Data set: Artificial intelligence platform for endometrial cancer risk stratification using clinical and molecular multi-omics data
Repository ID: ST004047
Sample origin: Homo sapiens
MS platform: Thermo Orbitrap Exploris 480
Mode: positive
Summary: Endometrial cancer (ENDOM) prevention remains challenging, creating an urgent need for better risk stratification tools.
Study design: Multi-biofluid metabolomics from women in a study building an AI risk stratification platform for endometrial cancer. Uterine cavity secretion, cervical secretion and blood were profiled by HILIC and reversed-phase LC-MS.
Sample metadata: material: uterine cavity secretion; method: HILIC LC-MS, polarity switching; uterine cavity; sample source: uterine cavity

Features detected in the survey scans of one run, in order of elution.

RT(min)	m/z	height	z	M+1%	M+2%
6.98	814.851	1.1e6	-	-	-
6.98	1068.791	1.1e6	-	-	-
6.98	545.889	1.0e6	-	-	-
6.98	909.844	1.0e6	-	-	-
6.98	104.988	9.8e5	-	-	-
6.98	315.067	9.7e5	-	-	-
6.98	622.832	8.8e5	-	-	-
6.98	557.870	8.7e5	-	-	-
6.98	991.846	8.5e5	-	-	-
6.98	569.851	8.3e5	-	-	-
6.98	581.832	7.7e5	-	-	-
6.98	766.872	7.1e5	-	-	-
6.98	1010.749	6.6e5	-	-	-
6.99	438.917	5.5e6	-	-	-
6.99	520.920	5.5e6	-	-	-
6.99	856.861	4.4e6	1	15	-
6.99	504.888	4.0e6	-	-	-
6.99	880.822	1.7e6	-	-	-
6.99	732.848	1.1e6	-	-	-
6.99	663.834	1.1e6	-	-	-
6.99	986.787	8.8e5	-	-	-
6.99	675.815	7.8e5	-	-	-
6.99	646.794	6.2e5	-	-	-
6.99	862.774	5.9e5	-	-	-
7.00	676.879	6.4e5	-	-	-
7.02	574.936	2.9e6	-	-	-
7.02	680.902	2.4e6	-	-	-
7.02	656.942	1.8e6	-	-	-
7.02	704.864	1.6e6	-	-	-
7.02	926.909	9.7e5	-	-	-
7.02	414.898	9.2e5	-	-	-
7.02	820.948	8.2e5	-	-	-
7.02	826.856	7.7e5	-	-	-
7.02	128.959	7.4e5	-	-	-
7.02	974.830	6.0e5	-	-	-
7.03	410.930	5.7e6	-	-	-
7.03	516.894	3.6e6	-	-	-
7.03	450.922	3.4e6	-	-	-
7.03	434.891	3.3e6	-	-	-
7.03	368.919	3.1e6	-	-	-
7.03	474.884	2.4e6	-	-	-
7.03	598.898	2.3e6	-	-	-
7.03	556.887	2.1e6	-	-	-
7.03	762.906	1.9e6	-	-	-
7.03	622.859	1.8e6	-	-	-
7.03	614.928	1.7e6	-	-	-
7.03	786.867	1.6e6	-	-	-
7.03	638.890	1.6e6	-	-	-
7.03	844.909	1.5e6	-	-	-
7.03	892.831	1.3e6	-	-	-
7.03	738.945	1.1e6	-	-	-
7.03	720.893	1.0e6	-	-	-
7.03	424.955	8.6e5	-	-	-
7.04	142.939	6.1e6	-	-	-
7.04	204.913	3.8e6	-	-	-
7.04	492.933	3.8e6	-	-	-
7.04	352.888	2.3e6	-	-	-
7.04	180.895	2.1e6	-	-	-
7.04	532.925	1.7e6	-	-	-
7.04	166.916	1.7e6	-	-	-
7.04	540.855	1.6e6	-	-	-
7.04	728.827	1.2e6	-	-	-
7.04	498.845	1.2e6	-	-	-
7.04	868.868	1.1e6	-	-	-
7.04	662.851	1.1e6	-	-	-
7.04	270.885	1.1e6	-	-	-
7.04	564.817	1.0e6	-	-	-
7.04	376.849	1.0e6	-	-	-
7.04	470.858	1.0e6	-	-	-
7.04	646.822	9.5e5	-	-	-
7.04	310.878	8.4e5	-	-	-
7.04	916.789	8.0e5	-	-	-
7.04	262.898	7.6e5	-	-	-
7.04	768.815	7.2e5	-	-	-
7.04	482.813	7.0e5	-	-	-
7.04	344.901	6.9e5	-	-	-
7.04	670.781	6.5e5	-	-	-
7.04	686.812	6.4e5	-	-	-
7.04	834.788	6.3e5	-	-	-
7.04	510.850	5.8e5	-	-	-
7.04	522.806	5.6e5	-	-	-
7.04	850.820	5.5e5	-	-	-
7.05	286.916	3.6e6	-	-	-
7.05	306.852	2.5e6	-	-	-
7.05	392.880	2.1e6	-	-	-
7.05	458.852	1.6e6	-	-	-
7.05	388.855	1.3e6	-	-	-
7.05	810.826	1.2e6	-	-	-
7.05	623.776	1.0e6	-	-	-
7.05	382.944	1.0e6	-	-	-
7.05	580.848	9.6e5	-	-	-
7.05	262.888	9.5e5	-	-	-
7.05	744.854	8.9e5	-	-	-
7.05	298.895	7.5e5	-	-	-
7.05	858.749	6.9e5	-	-	-
7.05	588.778	6.6e5	-	-	-
7.05	506.958	6.4e5	-	-	-
7.05	641.761	5.9e5	-	-	-
7.05	494.820	5.6e5	-	-	-
7.06	416.842	1.0e6	-	-	-
